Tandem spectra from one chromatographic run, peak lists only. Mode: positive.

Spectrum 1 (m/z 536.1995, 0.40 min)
334.1639 100
335.1663 18
336.1781 17
332.1444 12
178.9475 11
412.1789 8
458.1828 8
460.1910 8
352.1767 6
459.1906 5
278.0983 4
333.1476 4
238.0665 4
456.3226 4
375.1927 4
224.0537 3

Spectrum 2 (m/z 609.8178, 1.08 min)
453.7887 100
471.7986 19
340.8802 18
451.7961 15
531.7994 12
454.7892 10
363.7908 8
455.7893 5

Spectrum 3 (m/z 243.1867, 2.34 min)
102.0923 100
202.1097 82
123.1189 47
145.0520 28
193.1415 26
150.9528 12
203.1151 11
128.1065 10
166.9962 8
103.0948 7
162.0778 6
134.9228 6
151.9011 6
166.9268 5
178.9481 5
134.9591 5
162.9760 5
95.0847 5

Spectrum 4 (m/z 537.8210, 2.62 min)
334.1639 100
335.1651 34
336.1768 19
460.1943 17
178.9493 10
458.1831 9
462.2133 8
412.1718 7
238.0666 6
380.8587 5
413.1786 5

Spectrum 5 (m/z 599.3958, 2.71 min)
599.3957 100
216.1265 15
184.1738 14
298.2018 6
102.0918 4
499.3090 4
416.2422 4
385.2701 3
217.1298 3
185.1778 3

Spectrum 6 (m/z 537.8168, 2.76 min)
334.1624 100
335.1689 24
336.1777 24
460.1975 23
178.9488 13
458.1820 12
414.1977 6
352.1699 6
462.2045 5

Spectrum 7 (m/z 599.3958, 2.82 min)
599.3953 100
184.1715 14
298.2037 10
216.1254 9
385.2741 6
102.0913 4
499.3060 3
302.1977 2
185.1749 2
386.2813 2
299.2065 2
467.3509 2
166.1623 1
175.1332 1

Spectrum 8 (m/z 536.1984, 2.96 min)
334.1632 100
335.1638 20
178.9495 17
336.1750 14
460.1995 14
458.1811 11
332.1480 10
352.1741 9
333.1499 6
459.8051 5
457.8063 5
420.1864 5

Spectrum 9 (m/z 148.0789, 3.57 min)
103.0548 100
131.0504 47
104.0578 14
134.9214 13
132.0544 12
116.9093 9
105.0701 9
118.9069 7
136.9171 6
115.9859 4
148.0772 4
135.9231 3

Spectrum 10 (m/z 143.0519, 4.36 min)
134.9208 100
116.9100 56
132.9259 16
114.9864 9
105.9819 8
114.9160 6
135.9277 5
123.9934 5
118.9257 5
90.9481 5
119.9328 4
97.9667 4
104.9846 3
118.9838 3
117.9139 3
88.9162 3
133.9124 2
87.9065 2
102.9316 2
120.9424 2
113.9634 2
115.9808 2

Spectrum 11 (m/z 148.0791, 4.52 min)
103.0547 100
131.0505 47
104.0587 13
134.9206 9
105.0714 8
132.0536 8
116.9100 4
136.9165 4
135.9247 3
130.0658 3
118.9056 2

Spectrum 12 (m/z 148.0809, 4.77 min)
103.0550 100
131.0504 53
104.0585 17
132.0520 8
134.9220 8
148.0774 6
116.9107 6
105.0695 4
136.9198 3

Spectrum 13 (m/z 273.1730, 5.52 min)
195.9506 100
133.9494 94
118.9259 48
194.9925 31
135.9293 27
117.9182 26
105.9184 21
151.9616 19
165.9408 16
150.9523 14
102.9488 12
193.9537 10
151.0016 8
213.9600 7
134.9200 7
161.9560 7
131.9550 6
153.9376 5
236.9787 5

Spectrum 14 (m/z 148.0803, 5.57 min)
103.0549 100
131.0506 77
132.0548 12
104.0584 10
134.9212 7
105.0705 6
102.0444 4
148.0770 3
116.9106 2

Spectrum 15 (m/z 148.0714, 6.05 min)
103.0549 100
131.0504 59
104.0583 14
132.0534 8
105.0715 7
134.9222 6
102.0465 4

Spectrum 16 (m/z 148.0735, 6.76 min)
103.0546 100
131.0504 72
104.0586 16
105.0718 6
132.0559 5
134.9594 4
106.0648 4
148.0770 3
116.9106 3
102.0461 3

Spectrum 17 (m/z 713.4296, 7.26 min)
713.4312 100
298.2050 22
216.1249 17
499.3016 7
299.2084 4

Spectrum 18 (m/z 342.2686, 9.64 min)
342.2679 100
123.1178 26
140.1444 13
263.9007 11

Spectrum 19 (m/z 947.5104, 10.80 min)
929.4988 100
930.5006 53
931.4964 34
773.4080 25
947.5104 13
774.4118 11
932.5013 9
434.1875 8
775.4085 6
379.2386 5
424.2084 3
209.1323 3

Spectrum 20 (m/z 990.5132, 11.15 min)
434.1893 100
200.1053 51
436.1848 26
773.4051 24
435.1959 16
422.2460 11
972.5109 11
774.4072 9
745.4087 7
565.2802 7
775.4145 7
945.5146 5
944.5143 5
157.0993 5

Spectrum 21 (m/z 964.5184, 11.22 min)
964.5195 100
168.0645 6
129.1057 5

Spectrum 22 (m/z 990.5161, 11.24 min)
434.1889 100
200.1057 46
773.4047 32
435.1903 20
436.1852 18
422.2459 16
774.4100 13
198.0721 9
745.4067 8
775.4116 8
944.5127 7
972.5090 7
945.5103 6
423.2509 6
157.0981 5
736.3906 5
973.4967 5
437.1980 4
200.0697 4

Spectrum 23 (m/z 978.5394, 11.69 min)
761.3952 100
760.3950 90
759.3931 84
762.3930 44
420.1752 11
200.1091 8
763.3990 7
978.5274 6
424.2045 6
157.0988 6
426.2027 5
917.4828 4
421.1769 4
960.4858 4
201.1069 3

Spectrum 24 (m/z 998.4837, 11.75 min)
998.4811 100
204.0883 1

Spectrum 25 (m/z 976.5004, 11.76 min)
759.3909 100
760.3945 40
761.3914 28
420.1740 7
762.3985 4
200.1065 4
424.2041 4
915.4911 3

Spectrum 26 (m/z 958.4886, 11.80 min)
739.4453 100
740.4493 86
741.4489 25
400.2280 12
759.3885 9
390.2449 7
200.1055 6
401.2341 6
939.5477 6
742.4509 5
938.5467 4
896.5411 4
391.2482 4
760.3952 3
895.5367 3
761.3890 3
157.0981 2
940.5502 2

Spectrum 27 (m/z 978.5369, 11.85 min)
978.5361 100
761.3937 4
760.3959 4
759.3902 3
762.3951 2

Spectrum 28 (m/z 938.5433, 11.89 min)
739.4455 100
740.4476 52
390.2446 14
400.2252 10
741.4501 8
200.1078 8
895.5356 6
896.5416 4
181.1367 4

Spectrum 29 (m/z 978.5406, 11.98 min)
978.5334 100
217.1397 4
761.3887 3
759.3846 3

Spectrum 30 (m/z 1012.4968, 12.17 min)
1012.4977 100
773.3985 1
774.4055 1
424.2048 1

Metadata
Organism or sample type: Desmonostoc sp.
MS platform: impact
Strain: Cc2 (strain 142)
Fraction: BB1
Title: Fractionation of strain 142 and 5
MassIVE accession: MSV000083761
